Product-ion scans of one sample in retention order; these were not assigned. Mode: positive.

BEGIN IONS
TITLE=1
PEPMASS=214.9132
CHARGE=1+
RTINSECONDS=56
84.960 999
104.995 460
127.912 379
144.914 331
156.997 312
83.084 311
73.051 213
185.092 169
130.956 110
99.929 110
140.918 110
END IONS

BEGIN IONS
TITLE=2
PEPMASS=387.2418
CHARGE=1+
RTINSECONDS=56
133.084 999
89.059 526
356.071 219
309.188 203
371.225 172
255.923 161
92.076 144
348.867 110
345.336 93
267.087 85
334.881 84
372.839 82
338.874 80
344.816 45
304.094 42
END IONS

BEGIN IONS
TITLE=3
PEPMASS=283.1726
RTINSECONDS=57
241.117 999
267.209 894
258.274 766
246.891 729
221.881 621
116.071 451
155.082 440
146.929 372
221.859 318
225.127 268
188.918 186
END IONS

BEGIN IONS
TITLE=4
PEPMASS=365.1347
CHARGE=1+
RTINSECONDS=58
303.944 999
249.846 945
125.939 625
79.056 483
230.899 421
189.881 378
85.101 288
275.888 285
146.059 245
147.113 237
284.861 227
273.997 185
END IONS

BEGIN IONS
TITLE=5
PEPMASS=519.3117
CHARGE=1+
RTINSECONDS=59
89.059 999
410.835 432
161.061 336
291.041 314
439.249 239
210.070 232
90.063 205
133.088 119
END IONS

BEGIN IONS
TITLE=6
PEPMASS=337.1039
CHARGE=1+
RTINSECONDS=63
57.069 999
133.100 998
267.111 892
135.096 585
176.102 568
84.959 415
128.870 315
144.867 194
END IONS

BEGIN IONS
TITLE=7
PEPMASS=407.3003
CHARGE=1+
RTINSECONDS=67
376.259 999
377.266 220
264.955 79
133.084 78
209.125 49
302.189 42
END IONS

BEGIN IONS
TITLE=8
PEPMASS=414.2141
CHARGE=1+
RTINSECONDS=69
119.084 999
55.935 488
111.920 451
77.036 285
241.068 249
252.818 195
104.059 182
154.889 73
120.089 55
END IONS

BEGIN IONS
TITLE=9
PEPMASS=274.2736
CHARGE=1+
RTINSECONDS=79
57.071 999
147.081 650
274.270 559
231.174 547
157.896 528
158.901 465
59.048 453
235.170 362
132.902 311
257.994 290
229.158 266
228.886 237
153.900 233
256.896 208
201.051 196
230.883 112
256.267 111
213.239 105
59.057 95
END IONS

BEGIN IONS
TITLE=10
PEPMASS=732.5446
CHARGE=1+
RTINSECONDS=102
732.540 999
169.192 897
157.085 737
133.086 713
716.519 509
71.087 472
715.513 375
223.153 370
640.718 335
213.220 228
73.063 228
433.348 218
700.674 202
653.421 199
671.477 181
257.246 169
504.303 156
622.216 131
660.220 100
717.522 70
451.363 52
652.407 41
END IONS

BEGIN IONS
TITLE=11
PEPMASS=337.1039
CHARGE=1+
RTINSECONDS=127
209.891 999
292.868 660
322.233 614
293.864 581
264.871 536
259.202 426
296.803 377
337.108 315
294.076 309
60.044 282
175.049 272
134.101 251
318.904 244
296.327 207
277.766 188
321.180 119
248.872 117
259.218 108
300.873 40
END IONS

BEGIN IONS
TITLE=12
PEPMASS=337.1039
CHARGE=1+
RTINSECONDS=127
205.861 999
180.078 775
222.934 662
230.836 613
112.992 480
214.859 454
109.100 400
200.880 362
173.872 247
274.856 234
302.829 46
END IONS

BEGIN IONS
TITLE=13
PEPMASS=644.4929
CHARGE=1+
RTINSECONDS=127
644.488 999
627.461 611
177.110 523
134.088 464
301.272 442
89.059 332
230.251 332
265.164 296
257.244 289
627.324 249
176.099 234
97.103 207
133.084 200
162.054 151
407.333 145
584.443 119
556.117 82
END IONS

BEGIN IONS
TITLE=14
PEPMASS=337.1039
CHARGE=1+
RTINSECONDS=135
123.080 999
187.074 796
292.862 725
323.120 693
163.031 400
224.882 398
261.129 396
113.132 331
337.104 329
236.854 231
168.146 189
221.228 54
END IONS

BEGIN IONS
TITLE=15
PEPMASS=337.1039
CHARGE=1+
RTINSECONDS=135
256.846 999
188.904 988
166.925 716
158.911 378
END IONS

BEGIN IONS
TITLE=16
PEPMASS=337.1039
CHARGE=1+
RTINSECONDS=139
118.938 999
55.936 322
128.943 249
218.878 243
173.867 212
72.987 199
141.921 194
153.069 193
207.118 139
174.871 115
148.958 90
84.959 86
223.114 64
END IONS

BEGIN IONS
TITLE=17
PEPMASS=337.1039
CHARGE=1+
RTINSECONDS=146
168.106 999
321.797 635
292.873 490
197.082 415
89.059 159
271.175 107
END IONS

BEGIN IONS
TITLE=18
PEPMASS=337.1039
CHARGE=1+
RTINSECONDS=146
92.048 999
136.019 592
200.200 507
200.894 306
243.833 266
204.893 161
92.075 47
END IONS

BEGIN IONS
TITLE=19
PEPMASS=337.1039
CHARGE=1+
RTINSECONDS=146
118.940 999
160.915 799
174.874 670
296.237 525
55.057 489
198.879 357
170.863 261
180.899 204
END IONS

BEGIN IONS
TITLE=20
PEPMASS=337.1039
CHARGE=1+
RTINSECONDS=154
218.864 999
216.867 732
103.037 630
138.956 546
60.041 454
299.116 433
260.841 384
256.822 372
248.938 311
219.898 213
223.982 193
141.132 184
219.926 90
END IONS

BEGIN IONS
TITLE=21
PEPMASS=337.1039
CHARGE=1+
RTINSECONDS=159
292.863 999
73.046 741
309.184 717
273.185 700
86.095 359
337.101 335
219.871 329
291.086 302
143.087 283
304.834 196
89.060 181
250.896 174
320.871 131
322.850 119
139.109 100
301.898 84
273.216 42
END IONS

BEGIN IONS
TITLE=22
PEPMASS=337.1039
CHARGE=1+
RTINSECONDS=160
221.879 999
149.123 948
297.845 816
249.888 743
140.971 708
73.027 687
337.108 669
171.131 490
296.136 376
212.029 179
END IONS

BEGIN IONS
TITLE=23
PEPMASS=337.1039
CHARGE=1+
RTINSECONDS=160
147.042 999
202.889 755
204.899 536
178.946 411
109.102 400
131.083 352
227.140 214
203.077 200
132.079 156
147.067 44
END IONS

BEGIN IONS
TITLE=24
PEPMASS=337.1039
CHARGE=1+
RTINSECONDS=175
85.101 999
337.102 574
278.834 425
318.858 344
314.829 281
300.855 250
268.101 198
266.934 85
END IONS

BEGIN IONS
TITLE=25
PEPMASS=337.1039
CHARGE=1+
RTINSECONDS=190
292.862 999
337.103 488
84.089 457
111.042 426
265.129 397
281.223 337
57.070 270
296.333 256
270.248 44
END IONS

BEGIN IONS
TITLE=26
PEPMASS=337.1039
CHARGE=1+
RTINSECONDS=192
118.938 999
57.071 956
144.086 696
182.939 682
84.959 614
55.053 556
79.054 523
116.968 240
228.119 49
END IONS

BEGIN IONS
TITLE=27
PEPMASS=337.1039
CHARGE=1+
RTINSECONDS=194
141.066 999
57.071 841
266.146 406
233.131 399
79.054 332
110.104 313
186.817 290
73.045 288
272.899 280
238.850 76
END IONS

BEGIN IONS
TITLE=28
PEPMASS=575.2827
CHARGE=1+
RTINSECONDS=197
575.283 999
89.059 666
90.063 261
133.085 239
219.121 156
561.314 128
145.085 121
295.175 111
147.064 99
103.040 76
374.223 41
488.217 32
END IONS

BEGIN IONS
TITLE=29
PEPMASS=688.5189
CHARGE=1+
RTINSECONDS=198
688.515 999
57.071 610
304.834 556
518.764 502
591.359 410
648.414 405
671.483 328
133.085 306
672.491 146
553.184 29
END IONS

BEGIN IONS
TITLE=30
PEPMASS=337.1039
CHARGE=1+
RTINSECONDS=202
55.053 999
72.937 981
77.040 745
286.046 440
302.842 417
187.858 206
END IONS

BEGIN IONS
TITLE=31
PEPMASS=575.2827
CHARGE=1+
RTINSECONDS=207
575.281 999
473.209 576
89.060 343
175.095 257
510.726 234
177.111 223
548.718 210
560.803 164
455.247 133
323.170 122
519.698 113
475.293 61
71.049 60
265.165 41
END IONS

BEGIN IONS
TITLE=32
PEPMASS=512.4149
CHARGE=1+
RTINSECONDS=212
184.071 999
160.110 871
89.061 849
281.810 698
468.323 603
403.751 486
END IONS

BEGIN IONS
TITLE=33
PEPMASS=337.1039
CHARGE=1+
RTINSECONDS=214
337.104 999
89.058 420
133.084 396
159.113 368
273.787 362
85.008 325
91.064 91
247.868 88
264.871 70
257.804 70
266.928 34
294.126 32
END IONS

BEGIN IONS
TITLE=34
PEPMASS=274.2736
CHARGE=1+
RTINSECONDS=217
212.239 999
71.084 646
55.018 617
274.271 531
240.879 419
151.129 342
176.911 279
216.943 188
231.913 158
121.100 148
105.075 119
173.130 107
228.907 101
256.896 100
196.920 86
123.042 85
END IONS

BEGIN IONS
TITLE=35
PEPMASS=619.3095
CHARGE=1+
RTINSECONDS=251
619.307 999
89.058 699
413.966 618
177.112 391
87.042 351
519.713 350
146.051 284
69.068 270
503.256 269
390.070 132
395.124 125
283.115 122
243.117 100
558.012 98
499.369 42
73.063 40
105.071 34
499.778 28
END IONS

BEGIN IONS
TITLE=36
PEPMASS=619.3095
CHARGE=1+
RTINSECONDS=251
73.027 999
458.149 600
501.359 560
288.927 404
89.058 376
58.063 374
331.959 365
142.939 355
127.005 337
103.041 318
309.126 290
500.354 126
499.360 114
END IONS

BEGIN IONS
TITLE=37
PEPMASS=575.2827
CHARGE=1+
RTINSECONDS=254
575.283 999
89.060 823
147.063 519
97.065 314
219.122 300
237.030 250
265.161 234
103.078 140
301.277 72
133.088 57
357.836 54
END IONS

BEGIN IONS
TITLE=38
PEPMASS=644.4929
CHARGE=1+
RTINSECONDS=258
89.058 999
79.054 476
184.074 378
87.002 246
57.032 220
57.071 205
55.053 173
71.087 84
END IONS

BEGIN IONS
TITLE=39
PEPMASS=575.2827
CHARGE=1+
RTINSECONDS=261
575.278 999
89.060 752
80.054 466
125.094 299
456.344 267
87.042 241
283.112 208
114.061 203
457.338 203
85.099 199
455.329 115
406.236 74
131.029 34
END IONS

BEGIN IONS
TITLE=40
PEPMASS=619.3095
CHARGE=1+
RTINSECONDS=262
619.307 999
287.157 380
408.213 311
325.161 295
446.367 278
603.405 258
365.360 254
221.139 249
89.057 247
87.044 216
423.810 179
524.425 175
513.264 161
225.004 140
601.740 125
501.012 120
539.356 106
567.770 61
517.111 61
604.343 50
239.152 40
320.159 37
END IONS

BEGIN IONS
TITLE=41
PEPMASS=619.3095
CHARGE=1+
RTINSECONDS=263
619.306 999
89.058 347
119.049 213
55.054 206
487.231 178
87.043 168
217.118 155
207.107 111
561.505 107
327.142 98
177.115 88
327.804 64
593.280 64
487.082 51
457.975 49
279.954 42
455.344 33
475.997 32
210.170 26
319.960 25
END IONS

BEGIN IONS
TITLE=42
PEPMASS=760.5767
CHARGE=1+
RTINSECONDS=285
743.551 999
760.572 892
285.276 632
89.061 497
58.074 339
614.957 320
177.113 304
698.477 266
364.175 264
742.974 160
441.270 148
508.621 136
58.082 75
239.183 72
89.122 50
END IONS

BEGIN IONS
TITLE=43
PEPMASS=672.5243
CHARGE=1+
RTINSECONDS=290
89.060 999
672.519 327
133.086 312
657.472 164
217.119 157
459.284 120
655.505 90
656.500 87
576.289 85
657.506 68
358.237 60
540.445 47
END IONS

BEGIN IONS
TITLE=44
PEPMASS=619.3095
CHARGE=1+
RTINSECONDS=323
619.307 999
503.305 61
133.088 59
448.959 50
178.128 50
463.336 42
310.258 41
147.046 38
522.451 30
142.940 9
END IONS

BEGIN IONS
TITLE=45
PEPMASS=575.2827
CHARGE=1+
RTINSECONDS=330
575.284 999
455.335 652
71.050 297
87.045 284
107.008 283
142.938 271
89.058 256
471.321 183
131.069 147
319.023 134
128.069 120
496.322 103
495.329 100
265.101 99
309.126 98
193.130 81
366.937 74
133.084 53
473.110 52
333.185 35
406.331 30
END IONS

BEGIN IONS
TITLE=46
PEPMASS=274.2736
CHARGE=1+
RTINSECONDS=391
274.272 999
212.235 295
167.143 229
216.146 210
234.146 171
69.070 143
256.268 125
258.879 125
257.114 84
71.067 66
157.046 51
232.257 35
END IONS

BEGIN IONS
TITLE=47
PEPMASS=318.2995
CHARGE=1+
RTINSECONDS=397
318.297 999
256.261 536
110.104 214
70.065 201
284.877 140
212.236 140
273.222 130
102.091 124
255.208 92
177.161 79
163.108 77
257.268 35
END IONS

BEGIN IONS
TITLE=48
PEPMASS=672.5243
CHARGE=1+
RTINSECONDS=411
85.102 999
83.047 861
177.110 666
147.113 391
184.073 318
403.140 307
255.212 59
259.165 51
END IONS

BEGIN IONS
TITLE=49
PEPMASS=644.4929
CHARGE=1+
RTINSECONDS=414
89.057 999
567.315 791
85.099 730
371.224 655
133.082 641
269.279 522
644.495 518
564.353 376
283.173 359
71.084 339
283.243 339
184.071 302
230.250 298
73.067 287
539.845 270
517.226 235
461.288 231
325.216 221
628.465 219
459.280 216
161.113 190
627.470 186
END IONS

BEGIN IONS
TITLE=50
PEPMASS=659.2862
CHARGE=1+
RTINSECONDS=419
659.289 999
88.048 369
89.060 304
618.650 237
303.119 201
243.193 185
487.338 73
END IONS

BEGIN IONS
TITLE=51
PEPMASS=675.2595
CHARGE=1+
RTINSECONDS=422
89.059 999
86.095 748
115.074 710
164.041 695
71.049 646
393.225 611
656.223 611
123.078 507
177.111 406
67.015 344
463.117 261
195.079 205
573.247 179
593.261 128
350.154 126
581.245 121
376.179 109
END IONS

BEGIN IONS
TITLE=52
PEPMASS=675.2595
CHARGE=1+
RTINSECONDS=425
675.256 999
177.112 173
184.073 145
210.117 141
637.297 66
73.065 52
133.087 46
317.214 42
365.097 27
134.092 22
659.414 16
END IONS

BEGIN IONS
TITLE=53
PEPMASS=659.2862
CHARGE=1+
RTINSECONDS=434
659.286 999
281.069 563
135.089 470
180.132 409
89.058 343
59.071 341
134.089 333
362.190 298
336.251 281
184.073 262
460.282 211
395.228 203
133.087 144
494.401 140
635.033 125
561.413 99
459.283 98
357.271 70
460.371 67
251.125 65
319.114 59
315.069 42
END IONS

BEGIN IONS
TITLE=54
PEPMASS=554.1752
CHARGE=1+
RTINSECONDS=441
355.069 999
223.063 562
356.069 376
281.049 331
371.100 316
372.100 223
297.082 183
266.998 179
133.085 160
357.066 156
373.100 149
225.060 147
89.059 128
224.063 123
358.067 105
371.230 74
207.030 70
73.046 68
85.102 61
73.064 61
134.087 61
147.063 58
END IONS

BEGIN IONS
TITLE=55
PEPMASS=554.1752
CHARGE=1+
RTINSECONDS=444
355.069 999
223.064 652
371.100 586
356.069 443
357.067 307
224.063 277
133.085 237
281.050 206
73.047 154
266.999 150
372.101 140
177.111 137
89.059 108
297.081 80
358.067 65
282.049 63
371.231 63
225.063 62
327.201 60
265.163 60
257.249 55
149.045 54
END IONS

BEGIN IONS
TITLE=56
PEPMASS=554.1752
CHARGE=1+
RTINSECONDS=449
355.069 999
223.063 758
371.100 438
281.052 305
372.102 280
356.070 264
357.071 255
73.047 245
373.096 227
266.996 186
371.225 171
89.059 127
224.065 126
298.079 103
71.085 84
133.086 83
73.063 82
337.138 75
492.404 70
135.100 70
161.113 69
539.410 64
END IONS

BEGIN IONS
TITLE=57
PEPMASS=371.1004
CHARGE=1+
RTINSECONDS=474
73.046 999
207.035 182
74.049 148
249.989 125
67.053 116
57.032 100
176.983 81
115.003 73
222.939 64
168.090 60
248.987 54
191.001 41
END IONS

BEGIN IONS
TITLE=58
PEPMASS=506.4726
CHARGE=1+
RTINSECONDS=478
506.475 999
74.049 633
228.179 623
327.287 484
268.203 476
308.236 470
242.183 411
69.068 406
463.406 350
122.069 317
214.154 316
266.187 314
393.339 312
309.243 311
240.176 293
296.238 292
422.373 250
160.113 225
231.196 189
284.242 185
322.246 168
338.276 154
END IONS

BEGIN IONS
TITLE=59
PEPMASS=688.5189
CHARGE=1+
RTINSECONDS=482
688.515 999
73.064 513
291.210 455
89.057 437
177.110 364
327.228 271
503.301 254
475.095 208
257.247 184
175.094 161
643.420 131
370.263 117
407.214 59
415.047 52
133.084 50
116.052 30
END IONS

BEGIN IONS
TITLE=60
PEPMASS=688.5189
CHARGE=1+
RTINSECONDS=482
89.061 999
184.073 719
177.161 654
536.391 603
287.191 473
462.239 461
251.159 437
645.421 410
178.115 329
105.072 295
195.066 291
123.007 188
251.086 92
419.044 61
END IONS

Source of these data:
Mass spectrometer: 6545 Q-TOF LC/MS
Study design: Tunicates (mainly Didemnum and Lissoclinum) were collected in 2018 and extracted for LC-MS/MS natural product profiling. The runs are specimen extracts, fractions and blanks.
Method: Agilent 6545 Q-TOF LC/MS
Run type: blank
Data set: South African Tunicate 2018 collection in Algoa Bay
